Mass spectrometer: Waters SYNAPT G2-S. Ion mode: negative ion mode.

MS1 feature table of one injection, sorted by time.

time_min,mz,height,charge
19.09,519.181,2.2e2,-
19.09,383.002,2.1e2,-
19.09,323.049,2.0e2,-
19.09,467.131,1.9e2,-
19.09,479.067,1.8e2,-
19.14,251.037,2.4e2,-
19.14,212.977,2.4e2,-
19.14,636.594,2.4e2,-
19.14,517.011,2.3e2,-
19.14,327.099,2.1e2,-
19.14,201.040,1.8e2,-
19.14,365.012,1.8e2,-
19.14,166.973,1.5e2,-
19.19,214.959,2.5e2,-
19.19,172.878,2.5e2,-
19.19,148.847,2.4e2,-
19.19,207.028,2.2e2,-
19.19,327.813,1.6e2,-
19.24,104.916,4.1e2,-
19.24,367.773,3.9e2,-
19.24,405.120,3.3e2,-
19.24,295.078,3.0e2,-
19.24,236.844,2.7e2,-
19.29,382.038,3.5e2,-
19.29,594.626,3.3e2,-
19.29,327.007,2.8e2,-
19.29,662.591,2.7e2,-
19.29,730.551,2.5e2,-
19.29,390.737,2.5e2,-
19.37,578.658,3.8e2,-
19.37,426.770,3.4e2,-
19.37,646.620,3.4e2,-
19.37,265.855,3.4e2,-
19.37,235.841,3.1e2,-
19.37,376.767,2.9e2,-
19.37,428.805,2.6e2,-
19.37,512.691,2.5e2,-
19.37,322.777,2.0e2,-
19.42,360.842,3.7e2,-
19.42,299.810,3.1e2,-
19.42,397.084,2.7e2,-
19.42,249.886,2.4e2,-
19.42,333.814,2.2e2,-
19.42,582.667,2.1e2,-
19.47,792.203,1.6e2,-
19.52,186.862,4.1e2,-
19.52,187.013,2.9e2,-
19.52,128.993,2.6e2,-
19.52,411.954,2.6e2,-
19.57,221.001,2.3e2,-
19.57,327.938,2.1e2,-
19.67,237.985,1.4e2,-
